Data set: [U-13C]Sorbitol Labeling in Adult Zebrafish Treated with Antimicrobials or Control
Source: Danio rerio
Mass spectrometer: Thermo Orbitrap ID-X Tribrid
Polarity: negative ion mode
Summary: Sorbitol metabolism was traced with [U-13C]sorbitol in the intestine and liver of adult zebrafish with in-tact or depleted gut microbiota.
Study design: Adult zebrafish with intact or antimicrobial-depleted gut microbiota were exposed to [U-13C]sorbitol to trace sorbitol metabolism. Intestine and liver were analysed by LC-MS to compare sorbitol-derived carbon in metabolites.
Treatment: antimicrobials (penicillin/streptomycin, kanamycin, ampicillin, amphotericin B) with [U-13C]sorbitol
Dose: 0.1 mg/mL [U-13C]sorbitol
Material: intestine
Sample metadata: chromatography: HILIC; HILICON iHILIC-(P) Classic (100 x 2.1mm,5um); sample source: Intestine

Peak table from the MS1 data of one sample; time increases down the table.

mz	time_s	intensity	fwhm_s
99.009	467	4.2e3	8
119.947	467	3.1e4	5
194.032	467	6.8e3	7
121.944	467	6.8e3	6
145.014	467	6.5e3	23
152.883	467	3.5e3	8
146.966	468	1.2e5	5
83.025	468	1.1e4	11
123.902	468	1.2e5	11
125.900	468	5.5e4	8
132.868	468	2.9e4	20
128.035	468	8.9e3	26
254.015	468	8.9e3	6
87.003	468	4.4e3	7
94.981	469	1.8e4	8
166.039	470	2.0e4	3
141.020	470	1.3e4	7
166.027	470	4.1e3	7
134.866	470	7.1e3	8
355.067	470	3.7e3	4
168.036	471	6.2e3	7
297.108	471	1.3e4	7
141.020	471	6.0e3	8
299.106	471	4.7e3	7
188.020	471	4.6e3	6
166.039	472	2.1e4	5
179.057	474	5.7e3	4
83.025	474	3.9e3	8
120.038	474	3.9e3	2
131.059	475	1.5e4	8
130.053	476	6.6e4	3
117.019	476	1.0e4	8
212.067	476	7.9e3	14
97.028	476	4.5e3	8
73.030	476	4.0e3	2
112.052	477	4.3e4	10
243.099	477	1.5e4	10
94.981	477	4.7e3	3
261.132	477	1.1e5	6
392.202	477	2.1e4	7
212.065	477	1.5e4	10
262.135	477	3.6e3	7
243.100	478	1.1e4	7
87.009	479	4.2e3	13
165.040	479	1.1e4	10
283.114	479	7.6e3	14
255.235	479	5.1e3	5
165.042	480	4.3e3	10
117.019	480	1.6e4	6
174.958	480	6.0e3	13
103.041	481	7.1e3	5
114.937	481	5.9e3	10
135.034	482	5.3e3	10
147.031	482	5.7e3	7
96.970	483	4.3e3	5
94.981	484	1.5e4	7
99.009	484	5.4e3	3
120.039	484	4.1e3	5
75.009	485	1.5e4	11
170.043	485	4.5e3	6
117.020	485	9.0e3	12
387.165	486	6.1e3	8
75.009	486	3.9e3	3
125.900	486	4.4e4	3
164.039	488	9.6e3	8
89.026	488	3.8e3	8
339.093	488	7.0e3	8
292.072	488	4.4e3	10
141.021	488	4.3e3	13
242.080	489	4.3e4	8
319.091	489	4.7e3	9
136.034	489	4.4e3	8
164.040	489	4.0e3	7
171.031	490	6.2e3	4
142.021	490	3.9e3	17
74.025	491	8.9e4	7
375.154	491	4.8e3	8
99.009	492	6.6e4	4
200.054	492	5.4e3	7
119.037	492	1.1e4	11
119.036	492	9.8e3	3
293.178	492	4.9e3	6
125.900	493	5.8e4	10
162.982	493	2.2e4	20
120.038	493	1.2e4	10
145.014	493	6.3e3	10
130.087	494	2.0e4	20
136.863	494	3.6e3	11
123.902	494	1.2e5	9
94.981	494	2.4e4	16
73.030	494	2.1e4	18
243.011	494	3.5e3	7
288.034	495	1.2e4	6
203.048	495	7.9e3	3
171.030	495	4.1e4	8
217.003	495	3.4e4	19
146.966	495	1.6e4	15
156.991	495	1.4e4	19
407.120	495	6.9e3	8
285.059	495	5.5e3	7
429.102	495	4.0e3	5
114.936	496	2.4e4	16
68.996	496	1.8e4	20
254.015	496	5.3e3	19
108.012	496	4.7e3	6
248.975	496	3.8e3	22
317.049	496	3.7e3	11
261.014	496	3.6e3	6
232.048	496	3.6e3	8
99.009	497	1.2e5	7
182.989	497	6.3e4	17
129.019	497	7.9e3	13
134.895	497	7.4e3	10
127.040	497	4.8e3	11
145.050	497	4.7e3	15
85.029	497	4.1e3	10
174.957	497	2.8e4	16
202.079	497	3.9e3	19
266.052	498	9.8e4	8
155.035	498	5.2e3	11
230.016	498	3.9e3	6
270.104	498	3.8e3	17
203.061	498	4.3e4	9
203.063	498	2.6e4	4
185.009	498	1.2e4	8
415.106	498	1.2e4	11
203.065	498	1.0e4	8
119.038	498	8.6e3	18
185.045	498	6.6e3	10
232.046	498	6.0e3	9
119.038	498	5.6e3	5
280.031	498	5.5e3	7
208.984	498	5.3e3	3
350.052	498	5.2e3	4
298.041	498	3.7e3	9
175.024	498	3.6e3	13
249.044	499	5.9e3	16
147.946	500	6.6e3	20
73.030	500	4.9e3	6
79.958	500	1.1e5	2
328.071	500	1.0e4	5
185.011	500	4.4e3	4
144.066	500	4.3e3	8
127.897	501	8.2e3	20
116.935	501	4.2e3	4
94.981	501	4.2e3	3
171.032	501	3.5e3	5
118.993	502	4.2e3	26
167.023	502	3.7e3	5
125.005	505	5.7e3	4
124.003	506	2.5e4	4
123.981	506	1.1e4	2
123.994	506	7.8e3	8
249.011	506	4.1e3	3
124.041	506	4.0e3	9
123.957	506	5.6e3	5
118.051	506	4.3e3	3
271.004	507	1.5e4	6
150.023	507	1.1e4	7
99.009	507	8.7e3	6
245.043	507	6.4e3	4
106.981	507	4.7e3	6
499.052	507	6.5e4	6
250.021	507	1.2e4	6
624.066	507	9.4e3	6
81.953	507	6.6e3	6
106.981	507	5.2e3	7
374.035	507	3.6e3	3
173.423	508	5.5e3	5
125.007	508	7.4e4	10
155.003	508	1.3e4	6
150.024	508	7.3e3	3
250.026	509	2.4e4	7
249.031	509	1.3e4	4
206.012	509	9.1e3	15
81.953	509	6.7e3	11
127.015	509	4.2e3	8
106.981	509	3.8e3	12
374.038	509	3.6e3	5
127.006	509	8.6e3	11
251.027	509	8.5e3	5
126.006	510	7.3e3	10
281.090	510	3.9e3	10
281.088	511	7.3e3	10
245.045	511	5.7e3	7
116.072	511	4.3e3	5
206.010	511	1.3e4	23
182.990	512	1.1e4	3
124.010	513	9.0e4	12
124.012	513	1.3e4	10
103.041	514	6.2e3	4
89.025	514	9.3e4	4
88.041	514	1.1e4	2
245.043	514	8.9e3	10
73.030	514	5.9e3	5
271.006	515	7.4e3	5
401.131	515	5.6e3	10
157.124	516	4.0e3	14
102.056	517	1.8e4	7
125.007	517	1.7e4	2
124.991	517	3.5e3	12
89.025	517	1.3e5	2
99.009	517	4.5e3	12
125.900	518	3.9e4	6
156.992	519	4.6e3	6
116.935	519	3.9e3	7
119.976	519	6.0e3	13
87.009	519	3.7e3	6
94.981	520	3.0e4	5
88.040	520	2.4e4	15
141.020	520	1.4e4	6
127.015	520	5.4e3	14
98.972	520	4.2e3	8
121.031	520	3.5e3	6
134.865	521	5.0e3	12
96.970	522	5.3e3	10
75.009	522	4.1e3	8
114.936	522	3.0e4	4
271.004	522	1.6e4	10
122.976	522	3.9e3	10
191.067	524	1.3e4	8
156.998	524	3.7e3	18
195.051	524	1.4e4	9
208.985	524	8.0e3	10
96.976	524	4.0e3	11
94.981	525	3.7e4	5
114.936	525	2.7e4	3
134.895	525	4.8e3	24
127.051	525	4.1e4	2
123.902	527	1.1e5	4
365.135	527	5.9e3	10
74.025	527	1.2e5	2
114.936	527	2.6e4	4
112.052	527	6.1e3	4
109.041	527	4.2e3	23
128.035	528	3.2e4	8
347.103	528	9.9e3	10
136.863	528	3.5e3	7
89.025	528	1.4e5	3
145.066	528	1.6e4	8
145.067	528	7.9e3	5
208.057	528	5.7e3	10
292.058	528	5.3e3	8
145.057	528	5.2e3	5
227.066	528	5.1e3	7
145.069	528	5.0e3	2
96.970	528	3.8e3	5
116.072	529	7.2e4	9
227.065	529	8.9e3	11
313.113	529	7.8e3	8
146.065	530	1.1e5	7
134.866	530	5.7e3	23
291.131	530	5.2e3	7
127.051	531	1.1e5	5
154.062	531	6.7e4	35
404.105	531	4.7e3	15
131.037	531	1.4e4	7
230.039	531	5.5e3	13
165.040	532	5.4e3	12
83.025	532	4.8e3	5
203.020	532	4.3e3	8
132.868	533	1.2e4	24
156.028	533	6.3e3	8
113.024	533	4.0e3	17
87.045	533	7.1e4	10
157.124	534	4.3e3	7
129.020	534	3.9e3	7
120.038	535	1.4e4	2
121.031	535	4.0e3	11
175.025	536	1.7e4	4
239.115	536	5.3e3	9
89.025	536	1.4e5	2
123.902	536	1.2e5	4
308.099	536	3.6e4	8
146.046	536	3.5e4	8
101.025	536	4.6e3	8
99.007	536	3.9e3	3
125.900	537	6.3e4	22
131.045	539	7.5e3	3
226.996	539	6.8e3	29
127.897	540	9.8e3	28
146.966	540	1.1e5	10
239.077	540	9.0e3	8
179.056	540	3.7e3	11
106.041	540	3.7e3	7
106.041	541	4.6e3	22
162.982	542	2.7e4	27
141.020	542	1.3e4	16
114.019	542	4.7e3	4
83.026	543	4.4e3	4
202.045	544	4.8e3	8
114.936	545	7.6e4	23
99.006	545	4.9e3	19
73.030	546	2.4e4	4
116.934	546	2.3e4	17
114.020	546	1.9e4	6
214.048	546	4.9e3	7
216.023	546	3.6e3	11
200.050	546	1.2e5	8
121.031	546	4.2e3	16
113.036	547	6.3e4	4
175.020	547	6.0e3	2
213.049	547	4.8e3	9
156.001	547	4.1e3	65
175.029	548	1.8e4	10
119.037	548	1.7e4	16
119.037	548	1.7e4	8
175.027	548	1.6e4	8
238.020	549	2.8e4	9
115.004	549	2.7e4	5
87.009	549	2.4e4	11
359.169	549	3.7e3	10
110.985	549	2.3e4	5
75.009	549	4.2e3	7
187.072	549	3.7e3	12
95.025	550	4.8e3	11
248.975	552	4.8e3	10
85.030	552	4.2e3	4
125.900	552	3.5e4	4
213.017	552	3.7e3	12
74.025	554	8.5e4	5
195.051	554	1.1e4	8
186.038	554	7.2e3	8
78.959	555	7.7e4	8
288.120	555	1.2e4	9
74.025	556	8.1e4	4
377.086	556	3.6e3	12
110.985	557	8.7e4	5
189.013	557	6.2e3	8
129.019	558	3.4e4	6
341.109	558	1.9e4	10
404.105	558	1.1e4	8
110.985	559	9.0e4	4
254.015	559	3.1e4	12
161.045	559	1.3e4	16
401.130	559	1.3e4	11
236.004	559	4.7e3	15
125.900	559	6.5e4	18
149.944	559	4.1e3	29
123.902	560	1.4e5	23
78.959	560	7.9e4	5
83.025	560	1.8e4	21
112.999	560	6.5e3	34
87.003	561	3.7e3	27
134.894	561	3.7e3	13
78.959	562	5.9e4	2
73.030	562	3.7e4	21
68.996	562	3.6e4	29
156.991	562	2.6e4	39
74.025	562	1.9e4	4
113.989	562	3.8e3	25
162.982	563	3.4e4	31
147.946	563	8.6e3	38
121.031	563	5.0e3	14
106.041	564	4.5e3	34
119.947	564	4.0e3	16
68.996	565	3.9e4	23
112.052	565	1.5e4	43
302.135	565	4.1e3	9
180.031	565	3.8e3	9
111.020	565	5.1e3	58
103.040	566	4.1e4	61
116.035	566	3.6e3	34
157.123	567	1.6e4	81
124.040	567	5.2e3	24
174.992	567	4.3e3	29
175.091	568	3.7e3	9
174.088	569	1.0e5	7
195.051	569	1.3e4	9
99.020	569	4.7e3	57
121.031	569	4.6e3	9
131.083	569	3.0e4	7
132.868	569	6.6e3	29
118.993	570	7.6e3	1
75.009	571	8.4e3	47
286.060	571	4.1e3	8
85.029	571	1.9e4	18
88.004	571	5.6e3	64
240.080	572	1.5e4	7
180.059	572	5.7e3	9
217.029	572	4.4e3	9
141.013	572	3.7e3	4
129.019	573	8.3e4	31
215.032	573	1.6e4	9
242.051	573	1.4e4	9
134.865	574	3.6e3	13
299.026	574	3.6e3	7
296.051	575	5.2e3	9
76.970	576	3.8e3	26
94.981	576	6.3e4	24
117.019	576	5.6e4	14
96.970	576	1.4e4	27
99.006	576	7.0e3	36
159.066	576	5.1e3	21
135.030	577	5.9e3	18
101.061	577	4.8e3	63
201.025	577	8.6e3	67
267.072	577	6.7e3	11
94.981	578	5.1e4	16
159.030	578	1.2e4	11
